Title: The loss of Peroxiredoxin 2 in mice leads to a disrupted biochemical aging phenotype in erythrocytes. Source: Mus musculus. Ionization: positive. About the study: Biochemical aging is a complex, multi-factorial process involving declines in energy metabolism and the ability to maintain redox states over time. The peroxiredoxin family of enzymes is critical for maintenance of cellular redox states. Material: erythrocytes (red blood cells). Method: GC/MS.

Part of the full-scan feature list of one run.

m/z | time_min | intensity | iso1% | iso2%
63.2 | 7.83 | 8.0e4 | - | -
168.5 | 7.83 | 7.8e4 | - | -
369.5 | 7.83 | 6.9e4 | - | -
146.6 | 7.84 | 2.8e5 | - | -
170.1 | 7.86 | 2.0e5 | - | -
96.2 | 7.87 | 7.7e4 | - | -
206.1 | 7.87 | 1.3e5 | - | -
233.2 | 7.88 | 3.2e5 | 18 | 7
133.1 | 7.88 | 2.3e5 | - | -
146.2 | 7.88 | 2.2e5 | - | -
245.1 | 7.88 | 1.6e5 | - | -
190.3 | 7.88 | 1.4e5 | - | -
217.2 | 7.88 | 1.2e5 | 9 | -
175.2 | 7.88 | 1.2e5 | - | -
59.1 | 7.88 | 9.7e4 | - | -
188.5 | 7.88 | 9.2e4 | - | -
145.3 | 7.88 | 7.2e4 | - | -
189.3 | 7.88 | 1.8e5 | - | -
55.2 | 7.88 | 1.2e5 | - | -
221.2 | 7.88 | 9.2e4 | - | -
101.2 | 7.88 | 8.9e4 | - | -
117.1 | 7.88 | 7.3e4 | - | -
72.3 | 7.89 | 1.9e5 | - | -
76.0 | 7.89 | 1.0e5 | - | -
179.2 | 7.89 | 1.0e5 | - | -
206.7 | 7.89 | 1.4e5 | - | -
281.1 | 7.90 | 1.1e5 | - | -
72.0 | 7.92 | 8.7e4 | - | -
133.0 | 7.92 | 1.0e5 | - | -
96.0 | 7.94 | 6.8e4 | - | -
73.8 | 7.95 | 6.5e4 | - | -
69.1 | 7.97 | 1.1e5 | - | -
146.5 | 7.97 | 9.6e4 | - | -
145.7 | 7.99 | 8.2e4 | - | -
65.9 | 8.00 | 7.3e4 | - | -
96.1 | 8.05 | 6.9e4 | - | -
132.8 | 8.06 | 7.6e4 | - | -
148.1 | 8.07 | 2.1e5 | - | -
79.1 | 8.07 | 9.0e4 | - | -
193.0 | 8.07 | 8.9e4 | - | -
77.9 | 8.07 | 8.8e4 | - | -
149.2 | 8.07 | 8.8e4 | - | -
124.1 | 8.07 | 7.7e4 | - | -
269.1 | 8.07 | 6.7e4 | - | -
118.2 | 8.07 | 6.6e4 | - | -
192.1 | 8.07 | 6.5e4 | - | -
180.1 | 8.07 | 2.4e5 | - | -
298.2 | 8.07 | 1.6e5 | - | -
208.1 | 8.07 | 1.5e5 | - | -
193.4 | 8.07 | 1.4e5 | - | -
206.4 | 8.07 | 1.3e5 | - | -
103.1 | 8.07 | 1.3e5 | - | -
131.0 | 8.07 | 1.2e5 | - | -
191.1 | 8.07 | 1.2e5 | - | -
76.0 | 8.07 | 1.2e5 | - | -
178.0 | 8.07 | 9.7e4 | - | -
59.1 | 8.07 | 9.7e4 | - | -
104.1 | 8.07 | 9.7e4 | - | -
58.0 | 8.07 | 6.9e4 | - | -
135.1 | 8.07 | 6.7e4 | - | -
194.5 | 8.08 | 2.0e5 | - | -
72.1 | 8.08 | 1.9e5 | - | -
146.6 | 8.08 | 1.9e5 | - | -
145.0 | 8.10 | 6.9e4 | - | -
188.2 | 8.12 | 3.3e5 | - | -
148.1 | 8.12 | 2.1e5 | - | -
117.1 | 8.12 | 2.0e5 | - | -
216.2 | 8.12 | 1.3e5 | - | -
306.3 | 8.12 | 1.2e5 | 18 | -
149.1 | 8.12 | 1.2e5 | - | -
204.2 | 8.12 | 1.2e5 | - | -
99.4 | 8.12 | 1.1e5 | - | -
142.1 | 8.12 | 9.8e4 | - | -
292.2 | 8.12 | 8.9e4 | - | -
119.2 | 8.12 | 7.2e4 | - | -
229.5 | 8.12 | 6.6e4 | - | -
202.3 | 8.12 | 2.6e5 | - | -
133.2 | 8.12 | 1.7e5 | - | -
146.1 | 8.12 | 1.5e5 | - | -
217.2 | 8.12 | 1.1e5 | - | -
191.1 | 8.12 | 9.7e4 | - | -
131.1 | 8.12 | 9.6e4 | - | -
70.1 | 8.12 | 8.7e4 | - | -
189.2 | 8.12 | 8.6e4 | - | -
203.2 | 8.12 | 8.5e4 | - | -
115.1 | 8.12 | 8.3e4 | - | -
187.7 | 8.12 | 7.8e4 | - | -
200.3 | 8.12 | 7.2e4 | - | -
103.0 | 8.12 | 7.1e4 | - | -
145.3 | 8.12 | 6.8e4 | - | -
206.6 | 8.12 | 1.6e5 | - | -
130.1 | 8.12 | 8.5e4 | - | -
176.2 | 8.13 | 1.5e5 | - | -
128.2 | 8.13 | 1.1e5 | - | -
209.1 | 8.13 | 1.1e5 | - | -
72.1 | 8.15 | 3.0e5 | - | -
59.1 | 8.15 | 1.5e5 | - | -
58.2 | 8.15 | 9.8e4 | - | -
95.9 | 8.15 | 9.1e4 | - | -
258.2 | 8.15 | 3.4e5 | 30 | 16
154.5 | 8.15 | 2.8e5 | - | -
153.7 | 8.15 | 2.0e5 | - | -
133.0 | 8.15 | 1.8e5 | - | -
121.4 | 8.15 | 1.1e5 | - | -
228.4 | 8.15 | 8.9e4 | - | -
96.3 | 8.15 | 7.9e4 | - | -
112.1 | 8.15 | 6.5e4 | - | -
229.5 | 8.15 | 1.0e5 | - | -
71.2 | 8.15 | 9.2e4 | - | -
55.2 | 8.15 | 8.1e4 | - | -
145.6 | 8.15 | 7.3e4 | - | -
66.3 | 8.15 | 6.6e4 | - | -
231.2 | 8.17 | 1.5e5 | - | -
115.1 | 8.17 | 6.5e4 | - | -
140.1 | 8.17 | 1.1e5 | - | -
66.0 | 8.17 | 7.1e4 | - | -
209.2 | 8.18 | 1.1e5 | - | -
281.1 | 8.20 | 1.2e5 | - | -
146.6 | 8.20 | 1.2e5 | - | -
216.3 | 8.21 | 1.4e5 | - | -
146.0 | 8.22 | 8.2e4 | - | -
72.5 | 8.22 | 2.5e5 | - | -
174.2 | 8.22 | 2.4e5 | 21 | 19
56.1 | 8.22 | 1.7e5 | - | -
158.1 | 8.22 | 1.4e5 | 10 | 16
173.8 | 8.22 | 1.3e5 | - | -
83.4 | 8.22 | 1.1e5 | - | -
130.1 | 8.22 | 7.0e4 | - | -
206.3 | 8.25 | 9.6e4 | - | -
133.0 | 8.28 | 7.8e4 | - | -
221.3 | 8.29 | 1.1e5 | - | -
149.1 | 8.29 | 8.3e4 | - | -
72.1 | 8.29 | 8.2e4 | - | -
263.2 | 8.30 | 1.6e5 | 23 | -
69.0 | 8.30 | 1.1e5 | - | -
206.5 | 8.37 | 9.9e4 | - | -
281.2 | 8.37 | 1.1e5 | - | -
209.1 | 8.37 | 9.2e4 | - | -
146.6 | 8.38 | 2.0e5 | - | -
100.1 | 8.38 | 1.3e5 | - | -
114.2 | 8.38 | 9.1e4 | - | -
329.1 | 8.38 | 8.5e4 | - | -
143.2 | 8.39 | 1.7e5 | - | -
72.2 | 8.39 | 1.4e5 | - | -
74.1 | 8.39 | 1.3e5 | - | -
149.1 | 8.39 | 8.6e4 | - | -
314.1 | 8.39 | 8.6e4 | - | -
171.3 | 8.39 | 8.4e4 | - | -
148.1 | 8.39 | 1.1e5 | - | -
205.3 | 8.39 | 7.7e4 | - | -
283.2 | 8.39 | 6.9e4 | - | -
56.2 | 8.39 | 6.5e4 | - | -
69.2 | 8.39 | 6.8e4 | - | -
131.2 | 8.40 | 6.8e4 | - | -
69.0 | 8.43 | 8.3e4 | - | -
76.1 | 8.43 | 7.1e4 | - | -
76.7 | 8.44 | 1.3e5 | - | -
72.2 | 8.44 | 1.2e5 | - | -
208.1 | 8.46 | 1.3e5 | - | -
191.1 | 8.46 | 9.7e4 | - | -
131.1 | 8.47 | 7.5e4 | - | -
260.3 | 8.48 | 1.1e5 | 26 | -
149.1 | 8.49 | 7.4e4 | 18 | -
206.3 | 8.50 | 8.5e4 | - | -
133.1 | 8.51 | 1.2e5 | - | -
115.1 | 8.52 | 1.8e5 | - | -
116.1 | 8.52 | 1.1e5 | - | -
315.3 | 8.52 | 1.1e5 | 31 | -
96.1 | 8.52 | 9.2e4 | - | -
72.3 | 8.52 | 9.4e4 | - | -
59.0 | 8.52 | 6.9e4 | - | -
148.2 | 8.53 | 1.1e5 | - | -
100.1 | 8.53 | 1.0e5 | - | -
84.0 | 8.53 | 7.4e4 | - | -
204.3 | 8.56 | 6.7e4 | - | -
84.1 | 8.57 | 9.1e4 | - | -
58.1 | 8.57 | 9.4e4 | - | -
148.1 | 8.58 | 7.7e4 | - | -
191.1 | 8.61 | 7.4e4 | - | -
76.0 | 8.62 | 8.7e4 | - | -
206.4 | 8.63 | 1.5e5 | - | -
146.3 | 8.63 | 8.2e4 | - | -
96.1 | 8.64 | 7.3e4 | - | -
281.1 | 8.66 | 1.1e5 | - | -
209.0 | 8.66 | 1.4e5 | - | -
72.5 | 8.67 | 1.6e5 | - | -
209.2 | 8.69 | 1.0e5 | - | -
211.2 | 8.70 | 1.6e5 | 17 | -
133.0 | 8.70 | 6.5e4 | - | -
84.1 | 8.70 | 7.1e4 | - | -
191.1 | 8.71 | 7.1e4 | - | -
149.1 | 8.71 | 7.0e4 | - | -
205.9 | 8.72 | 6.8e4 | - | -
206.4 | 8.72 | 9.3e4 | - | -
146.1 | 8.73 | 8.6e4 | - | -
280.9 | 8.75 | 7.6e4 | - | -
208.2 | 8.76 | 1.1e5 | - | -
221.3 | 8.76 | 8.1e4 | 21 | -
76.1 | 8.77 | 6.5e4 | - | -
206.0 | 8.77 | 6.9e4 | - | -
146.3 | 8.79 | 1.2e5 | - | -
70.1 | 8.79 | 1.8e5 | - | -
100.1 | 8.79 | 7.6e4 | - | -
132.9 | 8.80 | 7.2e4 | - | -
206.6 | 8.80 | 2.4e5 | - | -
69.0 | 8.81 | 7.2e4 | - | -
208.1 | 8.81 | 1.5e5 | - | -
83.8 | 8.81 | 7.7e4 | - | -
245.4 | 8.82 | 3.1e5 | - | -
72.1 | 8.82 | 1.9e5 | - | -
218.2 | 8.82 | 1.5e5 | - | -
96.0 | 8.82 | 8.9e4 | - | -
114.2 | 8.82 | 8.7e4 | - | -
320.2 | 8.82 | 7.1e4 | - | -
158.1 | 8.82 | 6.8e4 | - | -
230.2 | 8.83 | 3.0e5 | 19 | 15
129.1 | 8.83 | 2.7e5 | - | -
100.1 | 8.83 | 2.4e5 | - | -
84.1 | 8.83 | 2.3e5 | - | -
348.2 | 8.83 | 2.0e5 | - | -
133.1 | 8.83 | 2.0e5 | - | -
56.1 | 8.83 | 1.6e5 | - | -
131.1 | 8.83 | 1.2e5 | - | -
127.4 | 8.83 | 1.2e5 | - | -
132.2 | 8.83 | 1.1e5 | - | -
204.2 | 8.83 | 1.0e5 | - | -
59.1 | 8.83 | 9.8e4 | - | -
258.3 | 8.83 | 9.5e4 | 22 | -
249.3 | 8.83 | 8.9e4 | - | -
157.0 | 8.83 | 8.5e4 | - | -
130.2 | 8.83 | 8.4e4 | - | -
146.0 | 8.83 | 8.1e4 | - | -
117.1 | 8.83 | 7.7e4 | - | -
115.0 | 8.83 | 7.3e4 | - | -
55.1 | 8.83 | 6.5e4 | - | -
209.2 | 8.83 | 9.0e4 | - | -
206.2 | 8.83 | 7.3e4 | - | -
66.1 | 8.83 | 7.1e4 | - | -
57.0 | 8.83 | 6.9e4 | - | -
214.2 | 8.83 | 6.7e4 | - | -
355.1 | 8.83 | 9.4e4 | - | -
221.0 | 8.83 | 7.0e4 | - | -
267.2 | 8.84 | 6.8e4 | 21 | -
189.0 | 8.85 | 6.9e4 | - | -
257.2 | 8.86 | 1.3e5 | - | -
254.2 | 8.86 | 9.0e4 | 29 | -
299.1 | 8.86 | 8.5e4 | - | -
174.2 | 8.86 | 8.3e4 | - | -
72.4 | 8.87 | 1.9e5 | - | -
191.1 | 8.88 | 8.4e4 | - | -
192.3 | 8.89 | 1.1e5 | - | -
218.1 | 8.90 | 8.0e4 | - | -
120.1 | 8.91 | 6.6e4 | - | -
281.2 | 8.91 | 1.0e5 | - | -
267.2 | 8.91 | 8.0e4 | - | -
74.1 | 8.92 | 1.1e5 | - | -
217.2 | 8.92 | 9.6e4 | - | -
133.1 | 8.93 | 8.2e4 | - | -
280.8 | 8.93 | 8.0e4 | - | -
282.1 | 8.98 | 6.7e4 | - | -
116.9 | 9.00 | 6.5e4 | - | -
217.1 | 9.01 | 1.0e5 | - | -
299.3 | 9.01 | 7.8e4 | - | -
72.5 | 9.01 | 2.1e5 | - | -
209.1 | 9.03 | 1.3e5 | - | -
149.1 | 9.03 | 7.2e4 | - | -
191.1 | 9.04 | 9.1e4 | - | -
76.1 | 9.04 | 6.9e4 | - | -
204.2 | 9.05 | 6.9e4 | - | -
206.2 | 9.05 | 1.0e5 | - | -
146.7 | 9.06 | 1.3e5 | - | -
149.2 | 9.06 | 7.1e4 | - | -
69.2 | 9.07 | 8.1e4 | - | -
74.1 | 9.08 | 9.5e4 | - | -
72.1 | 9.08 | 7.2e4 | - | -
299.1 | 9.09 | 1.6e5 | - | -
72.4 | 9.09 | 1.1e5 | - | -
146.2 | 9.09 | 7.8e4 | - | -
450.7 | 9.10 | 7.0e4 | - | -
133.2 | 9.13 | 7.2e4 | - | -
209.1 | 9.14 | 8.4e4 | - | -
191.2 | 9.15 | 8.8e4 | - | -
74.5 | 9.15 | 7.8e4 | - | -
116.1 | 9.16 | 1.4e5 | - | -
100.2 | 9.16 | 1.2e5 | - | -
72.1 | 9.16 | 1.2e5 | - | -
231.3 | 9.16 | 1.0e5 | 22 | -
131.0 | 9.16 | 9.3e4 | - | -
130.1 | 9.16 | 9.3e4 | - | -
149.1 | 9.16 | 8.0e4 | - | -
74.0 | 9.17 | 1.7e5 | - | -
188.2 | 9.17 | 1.7e5 | - | -
133.1 | 9.17 | 1.4e5 | - | -
148.1 | 9.17 | 1.3e5 | - | -
129.1 | 9.17 | 8.5e4 | - | -
59.2 | 9.17 | 1.3e5 | - | -
174.2 | 9.17 | 1.3e5 | - | -
281.3 | 9.17 | 9.6e4 | - | -
132.2 | 9.17 | 7.8e4 | - | -
69.1 | 9.18 | 8.1e4 | - | -
299.2 | 9.18 | 6.5e4 | - | -
281.0 | 9.20 | 8.6e4 | - | -
76.8 | 9.21 | 8.8e4 | - | -
96.0 | 9.21 | 6.5e4 | - | -
146.5 | 9.22 | 9.8e4 | - | -
299.3 | 9.23 | 7.0e4 | - | -
103.1 | 9.24 | 2.2e5 | - | -
306.1 | 9.24 | 1.6e5 | - | -
205.2 | 9.24 | 1.4e5 | - | -
117.1 | 9.24 | 1.2e5 | - | -
206.4 | 9.24 | 1.1e5 | - | -
72.0 | 9.24 | 1.1e5 | - | -
204.2 | 9.24 | 7.9e4 | - | -
217.1 | 9.24 | 1.8e5 | - | -
307.2 | 9.24 | 1.2e5 | - | -
74.1 | 9.24 | 1.1e5 | - | -
281.1 | 9.26 | 9.3e4 | - | -
282.2 | 9.27 | 7.0e4 | - | -
206.4 | 9.27 | 1.1e5 | - | -
69.2 | 9.29 | 9.7e4 | - | -
78.1 | 9.29 | 2.1e5 | - | -
217.4 | 9.29 | 1.7e5 | - | -
65.2 | 9.29 | 1.5e5 | - | -
134.1 | 9.29 | 9.7e4 | - | -
131.1 | 9.29 | 8.6e4 | - | -
56.1 | 9.29 | 8.2e4 | - | -
120.2 | 9.29 | 6.5e4 | - | -
90.2 | 9.30 | 3.3e5 | - | -
77.0 | 9.30 | 3.1e5 | - | -
105.1 | 9.30 | 2.9e5 | - | -
133.1 | 9.30 | 2.9e5 | - | -
57.2 | 9.30 | 2.6e5 | - | -
104.1 | 9.30 | 1.8e5 | - | -
55.2 | 9.30 | 1.7e5 | - | -
119.0 | 9.30 | 1.4e5 | - | -
79.1 | 9.30 | 1.3e5 | - | -
103.1 | 9.30 | 1.1e5 | - | -
106.1 | 9.30 | 8.0e4 | - | -
85.2 | 9.30 | 7.2e4 | - | -
70.3 | 9.30 | 7.0e4 | - | -
71.1 | 9.30 | 1.8e5 | - | -
89.2 | 9.30 | 1.7e5 | - | -
117.1 | 9.30 | 1.1e5 | - | -
299.2 | 9.30 | 8.2e4 | - | -
145.9 | 9.32 | 8.0e4 | - | -
69.2 | 9.33 | 8.3e4 | - | -
276.2 | 9.34 | 2.0e5 | - | -
281.2 | 9.34 | 1.2e5 | - | -
205.0 | 9.34 | 7.7e4 | - | -
95.2 | 9.34 | 6.9e4 | - | -
261.2 | 9.35 | 3.1e5 | 22 | -
145.1 | 9.35 | 2.4e5 | - | -
275.9 | 9.35 | 2.1e5 | - | -
165.1 | 9.35 | 1.7e5 | - | -
189.2 | 9.35 | 1.6e5 | - | -
72.0 | 9.35 | 1.5e5 | - | -
203.1 | 9.35 | 1.4e5 | - | -
129.0 | 9.35 | 1.3e5 | - | -
206.2 | 9.35 | 1.2e5 | - | -
205.2 | 9.35 | 1.1e5 | - | -
191.1 | 9.35 | 9.9e4 | - | -
119.0 | 9.35 | 9.9e4 | - | -
131.0 | 9.35 | 9.7e4 | - | -
146.3 | 9.35 | 8.3e4 | - | -
71.3 | 9.35 | 8.2e4 | - | -
141.2 | 9.35 | 7.8e4 | - | -
115.4 | 9.35 | 7.6e4 | - | -
143.3 | 9.35 | 7.3e4 | - | -
273.4 | 9.35 | 6.7e4 | - | -
217.3 | 9.35 | 6.6e4 | - | -
77.0 | 9.35 | 1.7e5 | - | -
291.2 | 9.35 | 1.5e5 | - | -
56.3 | 9.35 | 1.4e5 | - | -
119.2 | 9.35 | 1.3e5 | - | -
55.2 | 9.35 | 1.3e5 | - | -
161.2 | 9.35 | 1.2e5 | - | -
105.2 | 9.35 | 1.2e5 | - | -
219.3 | 9.35 | 1.1e5 | - | -
149.1 | 9.35 | 9.9e4 | - | -
177.2 | 9.35 | 9.3e4 | - | -
142.0 | 9.35 | 9.0e4 | - | -
135.2 | 9.35 | 8.7e4 | - | -
91.0 | 9.35 | 8.7e4 | - | -
173.2 | 9.35 | 7.6e4 | - | -
96.0 | 9.38 | 1.0e5 | - | -
146.7 | 9.39 | 1.1e5 | - | -
74.1 | 9.42 | 2.0e5 | - | -
83.5 | 9.42 | 1.7e5 | - | -
100.1 | 9.42 | 1.4e5 | - | -
155.2 | 9.42 | 1.0e5 | - | -
101.0 | 9.42 | 7.5e4 | - | -
130.0 | 9.42 | 7.0e4 | - | -
72.5 | 9.42 | 2.1e5 | - | -
102.1 | 9.42 | 1.8e5 | - | -
128.1 | 9.42 | 1.5e5 | - | -
133.0 | 9.42 | 1.3e5 | - | -
230.2 | 9.42 | 1.2e5 | - | -
76.0 | 9.42 | 8.2e4 | - | -
131.1 | 9.42 | 6.9e4 | - | -
146.0 | 9.42 | 6.7e4 | - | -
